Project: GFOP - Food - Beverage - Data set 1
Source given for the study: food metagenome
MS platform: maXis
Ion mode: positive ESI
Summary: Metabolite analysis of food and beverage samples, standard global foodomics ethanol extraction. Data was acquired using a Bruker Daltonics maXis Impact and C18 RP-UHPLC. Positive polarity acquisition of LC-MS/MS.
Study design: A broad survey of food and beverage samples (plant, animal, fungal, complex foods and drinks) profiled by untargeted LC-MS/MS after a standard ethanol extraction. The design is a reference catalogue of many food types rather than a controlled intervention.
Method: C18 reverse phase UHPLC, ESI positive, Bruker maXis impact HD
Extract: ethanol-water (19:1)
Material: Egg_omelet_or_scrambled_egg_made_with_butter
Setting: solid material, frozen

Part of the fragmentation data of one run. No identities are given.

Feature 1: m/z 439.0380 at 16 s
#mz,rel_int
80.9491,4
96.9227,15
98.9190,5
203.0518,5
365.1051,100
366.1064,12
367.1088,2
381.0806,11

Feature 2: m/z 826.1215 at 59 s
#mz,rel_int
188.0706,28
189.0737,4
205.0971,13
622.0292,100
623.0316,15
624.0317,2

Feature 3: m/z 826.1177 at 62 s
#mz,rel_int
188.0703,27
189.0690,5
205.0974,14
622.0279,100
623.0327,15
644.0224,5

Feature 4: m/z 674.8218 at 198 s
#mz,rel_int
116.0694,5
199.1115,5
213.1234,100
214.1269,12
226.1178,11
323.1739,7
380.2011,5
406.2186,5
424.2121,7
470.1932,5
488.1981,15
585.2543,5
649.3239,10
650.3328,7

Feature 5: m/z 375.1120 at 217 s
#mz,rel_int
105.0013,4
123.0120,5
151.0066,42
152.0103,2
169.0167,67
170.0202,5
187.0273,100
188.0312,6
189.0305,2
205.0381,96
206.0415,6
223.0488,3
281.0686,6
299.0798,13

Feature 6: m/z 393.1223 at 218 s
#mz,rel_int
95.0496,16
105.0006,3
137.9772,4
151.0067,41
169.0170,71
170.0211,4
170.9740,3
187.0271,97
188.0324,6
205.0379,100
206.0393,7
281.0697,7
299.0796,17
300.0881,4

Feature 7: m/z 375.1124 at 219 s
#mz,rel_int
104.9994,2
123.0111,4
151.0061,38
169.0173,73
170.0213,5
187.0273,100
188.0301,6
205.0379,96
206.0420,6
223.0471,2
281.0702,6
299.0804,13

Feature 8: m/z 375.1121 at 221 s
#mz,rel_int
105.0028,3
123.0122,3
141.0224,3
151.0057,34
169.0171,69
170.0202,5
187.0275,100
188.0338,4
205.0377,94
206.0416,6
210.0432,2
223.0492,2
281.0707,4
299.0796,14

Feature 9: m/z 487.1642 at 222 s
#mz,rel_int
151.0061,30
169.0164,62
170.0196,4
187.0273,94
188.0310,7
205.0380,100
206.0405,7
223.0464,4
263.0592,11
264.0604,3
281.0698,24
282.0704,5
299.0806,74
300.0817,12

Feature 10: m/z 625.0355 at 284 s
#mz,rel_int
393.9710,2
455.9865,2
475.9948,3
477.9886,4
540.0066,12
558.0168,4
622.0291,100
623.0324,18

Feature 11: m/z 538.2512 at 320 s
#mz,rel_int
502.2315,8
503.2344,2
504.2348,1
511.2364,1
520.2409,19
521.2422,5
522.2318,1
529.2655,1
529.7433,1
530.2471,2
538.2512,100

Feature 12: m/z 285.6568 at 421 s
#mz,rel_int
104.1067,35
112.9911,16
125.0024,14
131.0003,25
136.9313,32
154.9425,18
162.9476,23
172.9542,18
180.9558,16
184.0728,100
192.9572,14
198.9689,19
210.9668,24
216.9767,15

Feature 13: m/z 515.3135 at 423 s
#mz,rel_int
86.0969,5
104.1069,42
146.9805,16
184.0720,5
313.2726,21
314.2779,4
359.1787,3
449.1959,4
459.2484,100
460.2498,15
478.3274,11
479.3330,3
485.7746,3
515.3120,5

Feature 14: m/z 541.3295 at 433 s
#mz,rel_int
86.0972,5
104.1073,27
146.9799,13
184.0726,5
198.9688,2
339.2906,15
361.2682,3
441.2412,2
475.2119,3
485.2647,100
486.2658,12
504.3432,5
511.7874,3

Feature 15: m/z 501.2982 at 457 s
#mz,rel_int
120.9663,8
176.9915,4
195.0032,14
341.3046,49
342.3103,11
381.2973,6
443.2522,11
444.2605,5
461.2646,100
462.2675,18
477.2379,5

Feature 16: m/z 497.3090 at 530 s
#mz,rel_int
185.0408,6
313.2737,16
314.2756,3
385.2984,3
386.2991,4
497.3087,100

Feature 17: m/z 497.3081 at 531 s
#mz,rel_int
184.0738,3
185.0425,9
313.2714,11
497.3094,100

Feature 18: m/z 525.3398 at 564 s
#mz,rel_int
80.9486,2
185.0421,7
341.3031,12
342.3041,2
413.3303,3
525.3398,100

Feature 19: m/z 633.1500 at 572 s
#mz,rel_int
223.0601,3
224.0614,2
225.0583,2
286.0147,2
287.0105,2
299.0645,3
300.0608,2
301.0602,2
355.0704,4
356.0742,2
357.0680,6
361.0276,4
431.0902,1
633.1500,100

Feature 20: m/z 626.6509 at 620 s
#mz,rel_int
190.9014,11
269.9366,4
287.9418,4
393.9717,4
413.9854,4
477.0003,6
478.9912,5
540.0079,4
541.0081,23
542.0096,5
622.0259,8
623.0342,100
624.0344,79
625.0328,9

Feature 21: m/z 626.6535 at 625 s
#mz,rel_int
190.9011,10
342.7837,3
395.9776,3
477.0094,4
477.9913,7
478.9927,4
541.0077,20
542.0088,9
559.0122,6
560.0236,4
622.0164,5
623.0329,100
624.0334,70
625.0427,9

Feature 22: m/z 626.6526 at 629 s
#mz,rel_int
190.9014,9
331.9586,5
393.9754,5
394.9632,4
414.9700,4
477.0004,6
541.0118,13
542.0131,10
559.0165,8
560.0272,4
622.0287,9
623.0312,100
624.0344,73
625.0394,10

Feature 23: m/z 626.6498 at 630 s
#mz,rel_int
190.9021,9
284.8170,3
331.9505,3
475.9899,5
477.0021,4
477.9847,5
539.9955,3
541.0101,15
542.0107,9
559.0267,6
622.0256,6
623.0308,100
624.0342,70
625.0345,9

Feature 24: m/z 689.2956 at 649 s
#mz,rel_int
190.9015,18
271.1894,8
293.1665,4
411.3508,8
521.3819,100
522.3874,29
523.3871,6

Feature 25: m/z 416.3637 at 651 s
#mz,rel_int
80.9490,9
123.0798,3
149.0998,5
150.0678,16
151.0751,100
152.0810,20
164.0836,5
177.0905,12
191.1068,25
205.1236,5
416.3669,22

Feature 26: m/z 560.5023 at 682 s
#mz,rel_int
559.5161,18
560.5038,100

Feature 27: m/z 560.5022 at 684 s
#mz,rel_int
158.9663,8
560.5034,100

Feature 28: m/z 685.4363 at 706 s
#mz,rel_int
158.9624,1
216.9212,1
670.7764,1
685.4344,100

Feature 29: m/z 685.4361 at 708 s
#mz,rel_int
685.2976,1
685.4357,100

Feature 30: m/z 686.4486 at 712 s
#mz,rel_int
563.4667,7
670.7814,6
671.1099,7
671.4477,5
686.4475,100

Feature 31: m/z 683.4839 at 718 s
#mz,rel_int
158.9629,4
216.9248,5
559.5168,24
560.5177,6
615.4963,100
616.5024,26
617.5018,6

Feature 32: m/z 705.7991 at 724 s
#mz,rel_int
641.5081,23
649.4923,5
690.1274,8
690.8037,7
703.5584,6
705.8005,100

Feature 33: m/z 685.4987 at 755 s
#mz,rel_int
90.9760,6
158.9624,6
617.5127,100
618.5119,49
619.5172,14

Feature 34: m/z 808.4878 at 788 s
#mz,rel_int
167.9787,6
184.0715,2
185.9916,3
216.9207,3
226.9496,4
301.2112,2
373.2103,5
415.2244,2
480.2454,3
487.2232,6
488.2248,3
552.2462,5
765.4508,2
808.4863,100

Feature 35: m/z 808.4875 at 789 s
#mz,rel_int
158.9627,5
167.9798,12
200.9514,11
226.9521,20
294.9404,3
336.9306,5
362.9220,5
373.2113,8
430.9137,4
480.2504,3
487.2226,6
552.2437,9
765.4446,4
808.4871,100

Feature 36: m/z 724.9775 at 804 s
#mz,rel_int
582.0239,6
602.0175,4
622.0165,2
681.9550,8
683.9492,4
701.9627,100
702.9677,17
703.9556,39
704.9631,6
711.9576,12
713.9517,5
714.9454,2
724.9749,5
